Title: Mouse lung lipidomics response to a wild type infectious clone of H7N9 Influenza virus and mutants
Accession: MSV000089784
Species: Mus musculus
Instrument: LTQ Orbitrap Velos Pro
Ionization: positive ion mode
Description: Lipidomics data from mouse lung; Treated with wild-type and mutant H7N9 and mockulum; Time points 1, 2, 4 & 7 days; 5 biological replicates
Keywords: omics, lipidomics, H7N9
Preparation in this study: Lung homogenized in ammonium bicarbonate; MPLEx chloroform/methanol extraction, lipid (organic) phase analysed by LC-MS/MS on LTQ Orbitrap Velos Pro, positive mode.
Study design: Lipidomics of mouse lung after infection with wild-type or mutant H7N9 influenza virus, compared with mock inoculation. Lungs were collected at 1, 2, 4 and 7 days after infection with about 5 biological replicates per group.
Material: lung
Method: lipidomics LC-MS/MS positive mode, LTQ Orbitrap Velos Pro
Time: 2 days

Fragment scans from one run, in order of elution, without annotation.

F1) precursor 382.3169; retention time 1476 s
ProductMz | relative abundance
:-: | :-:
103.076 | 1.000
364.334 | 0.092
115.072 | 0.059
307.291 | 0.059
164.106 | 0.057
222.148 | 0.056
128.011 | 0.054
124.830 | 0.051
182.155 | 0.050
151.146 | 0.050
144.810 | 0.050
98.977 | 0.045
106.006 | 0.043

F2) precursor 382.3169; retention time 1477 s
ProductMz | relative abundance
:-: | :-:
103.046 | 1.000
364.298 | 0.404
175.052 | 0.391
337.244 | 0.281
365.256 | 0.192
322.247 | 0.104
323.015 | 0.070
341.244 | 0.068
347.214 | 0.067
222.122 | 0.039
346.320 | 0.037
319.246 | 0.035
325.196 | 0.033

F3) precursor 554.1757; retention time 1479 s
ProductMz | relative abundance
:-: | :-:
509.433 | 1.000
537.461 | 0.772
491.462 | 0.608
536.451 | 0.496
535.569 | 0.240
510.417 | 0.186
473.445 | 0.150
490.495 | 0.141
494.247 | 0.139
508.528 | 0.128
455.192 | 0.117
424.294 | 0.116
496.363 | 0.086
413.145 | 0.085
495.542 | 0.083
439.376 | 0.082
451.393 | 0.080
478.329 | 0.079
518.675 | 0.077
506.329 | 0.077
433.221 | 0.076
507.412 | 0.074
449.440 | 0.074
519.433 | 0.070
421.259 | 0.063
327.332 | 0.061
435.764 | 0.061
238.935 | 0.055
283.278 | 0.054
364.303 | 0.052
123.037 | 0.050
353.230 | 0.049
463.458 | 0.049
369.213 | 0.045
297.197 | 0.044
431.306 | 0.044

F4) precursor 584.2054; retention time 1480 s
ProductMz | relative abundance
:-: | :-:
373.040 | 1.000
371.099 | 0.356
372.050 | 0.314
521.320 | 0.208
539.338 | 0.065
566.461 | 0.065
567.544 | 0.053
357.122 | 0.047
538.529 | 0.037
229.109 | 0.032

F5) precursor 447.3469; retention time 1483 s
ProductMz | relative abundance
:-: | :-:
431.095 | 1.000
289.129 | 0.986
141.081 | 0.889
307.179 | 0.426
429.287 | 0.362
99.055 | 0.250
148.961 | 0.133
430.216 | 0.129
288.228 | 0.111
402.393 | 0.100
411.412 | 0.084
342.793 | 0.075
387.278 | 0.072
384.356 | 0.070
389.314 | 0.057
294.248 | 0.053
438.837 | 0.050
286.769 | 0.044
341.075 | 0.041
371.212 | 0.039
335.359 | 0.033
388.146 | 0.030

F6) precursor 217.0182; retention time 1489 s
ProductMz | relative abundance
:-: | :-:
175.980 | 1.000
199.035 | 0.913
157.118 | 0.817
173.138 | 0.545
155.067 | 0.317
175.160 | 0.127
199.952 | 0.120
189.108 | 0.116
115.143 | 0.094
121.150 | 0.088
135.040 | 0.082
158.196 | 0.076
143.063 | 0.073
185.171 | 0.070
171.104 | 0.058
130.009 | 0.049
133.013 | 0.035

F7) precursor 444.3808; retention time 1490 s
ProductMz | relative abundance
:-: | :-:
399.143 | 1.000
381.155 | 0.682
426.396 | 0.434
427.329 | 0.409
363.178 | 0.384
429.111 | 0.211
281.228 | 0.126
386.350 | 0.110
339.270 | 0.081
384.231 | 0.074
383.309 | 0.066
323.276 | 0.066
314.268 | 0.066
385.227 | 0.062
123.000 | 0.059
327.339 | 0.059
345.266 | 0.058
175.121 | 0.048
401.349 | 0.047
321.277 | 0.045
209.193 | 0.045
358.409 | 0.044
199.143 | 0.039
370.296 | 0.038
341.199 | 0.038
403.404 | 0.036
111.089 | 0.035
317.324 | 0.034
382.411 | 0.033
400.300 | 0.031
408.279 | 0.030
163.061 | 0.030

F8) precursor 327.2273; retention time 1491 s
ProductMz | relative abundance
:-: | :-:
250.969 | 1.000
309.156 | 0.247
175.017 | 0.102
253.224 | 0.048
267.203 | 0.046
285.304 | 0.043
281.314 | 0.038
197.103 | 0.032
239.101 | 0.030

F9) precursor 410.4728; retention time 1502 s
ProductMz | relative abundance
:-: | :-:
216.912 | 1.000
392.220 | 0.234
365.222 | 0.214
393.193 | 0.130
369.173 | 0.072
328.221 | 0.061
350.265 | 0.050
364.376 | 0.042
123.090 | 0.038
347.189 | 0.036

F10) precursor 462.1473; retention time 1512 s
ProductMz | relative abundance
:-: | :-:
445.193 | 1.000
444.365 | 0.199
399.245 | 0.081
443.472 | 0.065
417.264 | 0.064
100.116 | 0.053
388.286 | 0.036
381.294 | 0.035
341.316 | 0.032

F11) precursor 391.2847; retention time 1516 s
ProductMz | relative abundance
:-: | :-:
279.073 | 1.000
148.925 | 0.957
113.039 | 0.366
166.890 | 0.210
260.923 | 0.191
373.323 | 0.112
346.166 | 0.071
374.152 | 0.034

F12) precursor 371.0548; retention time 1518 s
ProductMz | relative abundance
:-: | :-:
328.984 | 1.000
355.070 | 0.983
195.016 | 0.271
353.056 | 0.253
259.131 | 0.240
311.093 | 0.133
295.057 | 0.121
129.032 | 0.081
329.772 | 0.078
147.043 | 0.075
268.704 | 0.070
354.137 | 0.056
241.164 | 0.054
203.029 | 0.044
352.345 | 0.036
310.356 | 0.036
325.299 | 0.031

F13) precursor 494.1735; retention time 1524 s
ProductMz | relative abundance
:-: | :-:
449.307 | 1.000
476.352 | 0.756
431.340 | 0.474
477.223 | 0.328
475.462 | 0.158
307.227 | 0.120
458.385 | 0.119
445.064 | 0.108
420.302 | 0.105
436.370 | 0.096
434.291 | 0.092
184.077 | 0.071
363.330 | 0.066
433.375 | 0.064
448.198 | 0.060
450.145 | 0.059
238.055 | 0.057
409.078 | 0.055
406.387 | 0.053
321.214 | 0.051
430.134 | 0.049
405.427 | 0.046
291.157 | 0.044
465.183 | 0.039
482.881 | 0.039
459.315 | 0.039
415.357 | 0.038
447.452 | 0.036
395.389 | 0.034
369.110 | 0.032
364.236 | 0.031
212.078 | 0.030

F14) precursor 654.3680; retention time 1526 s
ProductMz | relative abundance
:-: | :-:
637.384 | 1.000
591.451 | 0.209
636.444 | 0.155
596.216 | 0.054
609.519 | 0.054
469.486 | 0.052
573.479 | 0.043
594.247 | 0.042
341.269 | 0.042
398.266 | 0.038
364.247 | 0.037
619.564 | 0.032
537.565 | 0.032
513.549 | 0.031

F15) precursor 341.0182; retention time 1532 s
ProductMz | relative abundance
:-: | :-:
324.925 | 1.000
323.256 | 0.670
281.235 | 0.540
326.025 | 0.463
322.310 | 0.352
299.283 | 0.268
285.277 | 0.209
253.164 | 0.148
305.327 | 0.140
295.164 | 0.119
296.150 | 0.115
267.262 | 0.114
173.142 | 0.101
221.279 | 0.070
209.084 | 0.067
283.209 | 0.065
137.112 | 0.065
228.977 | 0.064
187.099 | 0.061
177.217 | 0.056
271.302 | 0.055
95.115 | 0.053
265.227 | 0.049
149.124 | 0.049
263.184 | 0.048
277.074 | 0.046
243.114 | 0.046
193.124 | 0.045
81.076 | 0.044
241.162 | 0.043
227.146 | 0.042
127.095 | 0.041
337.233 | 0.040
141.077 | 0.040
248.242 | 0.039
121.108 | 0.038

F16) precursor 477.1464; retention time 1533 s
ProductMz | relative abundance
:-: | :-:
459.389 | 1.000
460.313 | 0.261
419.240 | 0.186
414.217 | 0.158
417.227 | 0.136
416.324 | 0.120
435.860 | 0.085
458.325 | 0.078
373.399 | 0.077
461.846 | 0.074
403.180 | 0.068
341.355 | 0.066
432.334 | 0.063
420.322 | 0.059
363.268 | 0.059
181.056 | 0.058
377.253 | 0.056
389.345 | 0.055
396.039 | 0.051
372.039 | 0.049
283.201 | 0.046
360.096 | 0.046
115.067 | 0.045
434.879 | 0.045
418.515 | 0.044
441.462 | 0.044
329.162 | 0.042
359.204 | 0.041
346.940 | 0.041
126.994 | 0.040
421.259 | 0.040
301.131 | 0.040
325.100 | 0.039
447.195 | 0.038
287.031 | 0.038
211.049 | 0.037

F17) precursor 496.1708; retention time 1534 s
ProductMz | relative abundance
:-: | :-:
478.327 | 1.000
451.169 | 0.188
183.982 | 0.172
479.357 | 0.160
355.351 | 0.085
433.289 | 0.065

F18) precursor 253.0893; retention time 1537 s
ProductMz | relative abundance
:-: | :-:
235.205 | 1.000
210.988 | 0.825
194.994 | 0.553
217.106 | 0.227
193.026 | 0.133
207.203 | 0.122
225.105 | 0.091
169.006 | 0.086
123.158 | 0.070
177.112 | 0.068
197.095 | 0.068
109.137 | 0.056
236.079 | 0.042
143.123 | 0.041
174.990 | 0.037
161.080 | 0.037
97.127 | 0.037
176.092 | 0.031

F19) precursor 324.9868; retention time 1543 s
ProductMz | relative abundance
:-: | :-:
307.258 | 1.000
289.347 | 0.230
306.304 | 0.193
279.109 | 0.137
283.186 | 0.128
152.991 | 0.106
308.286 | 0.091
265.181 | 0.091
251.120 | 0.085
268.238 | 0.080
267.228 | 0.079
282.230 | 0.074
179.169 | 0.074
269.323 | 0.072
139.144 | 0.070
137.076 | 0.057
280.095 | 0.056
264.215 | 0.055
184.998 | 0.047
239.203 | 0.045
247.266 | 0.045
209.108 | 0.045
127.030 | 0.041
266.310 | 0.041
95.042 | 0.040
205.247 | 0.039
207.147 | 0.039
275.343 | 0.039
181.159 | 0.038
180.149 | 0.037
254.277 | 0.037
163.167 | 0.036
213.116 | 0.036
237.120 | 0.033
219.277 | 0.032
167.171 | 0.032

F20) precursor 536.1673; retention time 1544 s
ProductMz | relative abundance
:-: | :-:
299.062 | 1.000
281.052 | 0.773
149.045 | 0.583
415.037 | 0.376
344.977 | 0.235
359.029 | 0.151
221.085 | 0.128
167.055 | 0.127
223.064 | 0.090
341.019 | 0.086
326.966 | 0.067
239.095 | 0.062
225.043 | 0.049
147.066 | 0.038
104.107 | 0.030

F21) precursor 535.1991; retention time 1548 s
ProductMz | relative abundance
:-: | :-:
517.375 | 1.000
516.444 | 0.329
475.384 | 0.311
461.284 | 0.260
477.371 | 0.209
518.388 | 0.177
499.327 | 0.171
490.360 | 0.163
459.329 | 0.153
500.434 | 0.147
446.789 | 0.144
472.400 | 0.141
385.301 | 0.130
527.023 | 0.125
450.159 | 0.117
430.087 | 0.109
526.280 | 0.108
403.261 | 0.104
489.715 | 0.097
431.350 | 0.093
487.147 | 0.092
503.242 | 0.078
393.227 | 0.076
435.349 | 0.073
434.729 | 0.071
340.938 | 0.070
471.752 | 0.070
476.719 | 0.064
307.984 | 0.063
457.503 | 0.063
195.002 | 0.062
396.887 | 0.062
519.137 | 0.061
404.471 | 0.061
343.034 | 0.061
271.084 | 0.060

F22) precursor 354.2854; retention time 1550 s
ProductMz | relative abundance
:-: | :-:
103.050 | 1.000
175.051 | 0.771
337.228 | 0.327
336.272 | 0.108
266.933 | 0.080
309.173 | 0.032

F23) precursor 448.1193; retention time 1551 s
ProductMz | relative abundance
:-: | :-:
294.316 | 1.000
362.026 | 0.104
126.022 | 0.057
344.017 | 0.055
361.026 | 0.043
149.045 | 0.035

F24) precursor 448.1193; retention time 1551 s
ProductMz | relative abundance
:-: | :-:
432.088 | 1.000
294.278 | 0.208
403.103 | 0.128
430.331 | 0.077
431.180 | 0.068
344.141 | 0.043
385.297 | 0.038
141.024 | 0.037
290.153 | 0.033
343.046 | 0.032

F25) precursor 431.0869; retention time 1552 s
ProductMz | relative abundance
:-: | :-:
361.027 | 1.000
98.984 | 0.844
311.295 | 0.646
343.016 | 0.579
149.045 | 0.493
359.029 | 0.192
360.030 | 0.183
151.042 | 0.161
312.298 | 0.137
341.018 | 0.116
326.984 | 0.110
208.953 | 0.106
167.055 | 0.104
342.019 | 0.090
150.044 | 0.070
210.951 | 0.051
225.043 | 0.048
344.998 | 0.043
169.053 | 0.039
227.039 | 0.034
147.066 | 0.031

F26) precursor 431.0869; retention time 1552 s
ProductMz | relative abundance
:-: | :-:
342.992 | 1.000
311.295 | 0.191
320.890 | 0.166
341.003 | 0.147
341.996 | 0.142
318.889 | 0.091
312.303 | 0.047
244.128 | 0.044
237.062 | 0.042
415.056 | 0.033
413.303 | 0.033

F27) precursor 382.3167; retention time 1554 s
ProductMz | relative abundance
:-: | :-:
103.081 | 1.000
175.037 | 0.582
364.265 | 0.512
337.202 | 0.316
322.185 | 0.145
365.339 | 0.126
347.399 | 0.059
346.155 | 0.051
340.272 | 0.037
266.161 | 0.033

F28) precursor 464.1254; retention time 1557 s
ProductMz | relative abundance
:-: | :-:
100.112 | 1.000
292.301 | 0.869
123.081 | 0.540
111.080 | 0.466
97.065 | 0.452
95.086 | 0.411
109.101 | 0.379
385.890 | 0.346
306.715 | 0.292
441.859 | 0.292
439.392 | 0.288
260.106 | 0.288
293.964 | 0.266
383.124 | 0.261

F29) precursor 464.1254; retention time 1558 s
ProductMz | relative abundance
:-: | :-:
447.155 | 1.000
446.400 | 0.612
419.406 | 0.393
445.395 | 0.245
404.386 | 0.129
403.329 | 0.070
113.078 | 0.061
401.383 | 0.051
383.150 | 0.049
428.446 | 0.046
408.210 | 0.044
123.120 | 0.043
447.972 | 0.042
334.272 | 0.042
400.651 | 0.039
390.380 | 0.038
407.098 | 0.038
310.309 | 0.037
99.089 | 0.036
433.266 | 0.035
427.734 | 0.035

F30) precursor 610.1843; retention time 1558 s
ProductMz | relative abundance
:-: | :-:
355.070 | 1.000
285.010 | 0.302
221.084 | 0.257
299.062 | 0.216
149.045 | 0.172
281.051 | 0.140
239.095 | 0.131
400.985 | 0.129
415.037 | 0.094
418.996 | 0.068
344.977 | 0.056
266.999 | 0.047
167.055 | 0.037
184.074 | 0.031
225.043 | 0.031

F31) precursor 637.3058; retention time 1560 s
ProductMz | relative abundance
:-: | :-:
637.305 | 1.000
581.242 | 0.968
393.087 | 0.872
525.180 | 0.831
337.024 | 0.732
469.117 | 0.252
147.117 | 0.204
353.188 | 0.173
449.150 | 0.160
165.031 | 0.120
184.074 | 0.087
239.047 | 0.063
297.125 | 0.059
189.164 | 0.039
241.062 | 0.037
295.110 | 0.032
413.056 | 0.032

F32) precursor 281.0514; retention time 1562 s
ProductMz | relative abundance
:-: | :-:
263.152 | 1.000
221.164 | 0.287
245.189 | 0.197
235.237 | 0.114
264.145 | 0.083
253.245 | 0.079
207.079 | 0.070
151.103 | 0.070
123.113 | 0.065
105.010 | 0.061
179.148 | 0.057
125.058 | 0.052
262.237 | 0.049
155.123 | 0.048
137.095 | 0.043
183.158 | 0.043
167.152 | 0.042
222.933 | 0.041
165.122 | 0.037
209.066 | 0.031

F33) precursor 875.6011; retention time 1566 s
ProductMz | relative abundance
:-: | :-:
817.569 | 1.000
690.654 | 0.281
857.761 | 0.240
761.488 | 0.182
788.487 | 0.078
858.696 | 0.069
839.685 | 0.052
815.987 | 0.039
818.566 | 0.035
757.266 | 0.031

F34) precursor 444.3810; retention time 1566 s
ProductMz | relative abundance
:-: | :-:
311.295 | 1.000
100.112 | 0.145

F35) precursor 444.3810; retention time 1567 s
ProductMz | relative abundance
:-: | :-:
311.304 | 1.000
399.352 | 0.450
381.187 | 0.298
427.382 | 0.244
429.242 | 0.153
426.364 | 0.098
400.269 | 0.083
281.330 | 0.065
339.253 | 0.058
398.736 | 0.057
384.280 | 0.055
386.233 | 0.054
363.220 | 0.053
312.327 | 0.052
341.176 | 0.048
370.349 | 0.047
176.922 | 0.047
337.294 | 0.044
303.067 | 0.040
309.147 | 0.039
215.229 | 0.033
349.404 | 0.033
402.471 | 0.032
381.919 | 0.030

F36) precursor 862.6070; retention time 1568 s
ProductMz | relative abundance
:-: | :-:
207.998 | 1.000
184.073 | 0.488
120.966 | 0.441
219.174 | 0.187
336.192 | 0.167
775.518 | 0.130
163.111 | 0.107
677.550 | 0.098
110.021 | 0.083
491.252 | 0.076
655.570 | 0.071
95.086 | 0.064
125.001 | 0.049
566.353 | 0.047
600.509 | 0.045
119.085 | 0.043
128.861 | 0.041
161.133 | 0.041
480.534 | 0.041
504.144 | 0.040
382.231 | 0.040
107.127 | 0.039
211.264 | 0.039
480.497 | 0.039
413.396 | 0.037
132.858 | 0.037
669.318 | 0.036

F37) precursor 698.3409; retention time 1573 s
ProductMz | relative abundance
:-: | :-:
597.220 | 1.000
653.284 | 0.792
541.158 | 0.332
184.074 | 0.107
329.095 | 0.080
420.994 | 0.039
212.882 | 0.036
209.994 | 0.035
131.093 | 0.034
98.052 | 0.032
272.124 | 0.032
205.979 | 0.031
184.052 | 0.030

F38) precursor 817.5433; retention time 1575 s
ProductMz | relative abundance
:-: | :-:
219.175 | 1.000
336.192 | 0.510
184.074 | 0.327
163.112 | 0.264
492.213 | 0.174
386.171 | 0.160
364.187 | 0.141
498.297 | 0.123
660.404 | 0.071
554.358 | 0.063
381.214 | 0.055
632.569 | 0.050
470.229 | 0.048
207.175 | 0.046
280.130 | 0.045
442.232 | 0.042
185.077 | 0.039
576.274 | 0.039
548.276 | 0.032

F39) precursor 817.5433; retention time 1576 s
ProductMz | relative abundance
:-: | :-:
761.580 | 1.000
576.292 | 0.871
632.548 | 0.855
688.412 | 0.268
599.431 | 0.173
705.528 | 0.131
631.927 | 0.127
582.398 | 0.115
799.519 | 0.101
772.638 | 0.081
660.430 | 0.070
800.653 | 0.066
604.422 | 0.061
470.272 | 0.061
526.414 | 0.055
633.430 | 0.055
817.550 | 0.045
219.215 | 0.042
630.703 | 0.034
184.140 | 0.031

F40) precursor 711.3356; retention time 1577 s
ProductMz | relative abundance
:-: | :-:
653.381 | 1.000
693.351 | 0.404
694.390 | 0.179
613.501 | 0.179
369.133 | 0.144
624.407 | 0.104
526.482 | 0.094
676.509 | 0.075
651.410 | 0.069
666.472 | 0.068
681.476 | 0.059
473.265 | 0.058
655.457 | 0.056
654.221 | 0.052
579.575 | 0.051
543.372 | 0.051
528.448 | 0.049
537.661 | 0.048
564.884 | 0.048
523.463 | 0.048
595.526 | 0.046
547.358 | 0.041
419.268 | 0.041
667.525 | 0.039
463.475 | 0.038
318.106 | 0.037
521.352 | 0.036
491.510 | 0.034
569.109 | 0.034
510.545 | 0.034
587.550 | 0.032
485.517 | 0.032
560.952 | 0.031
449.475 | 0.031
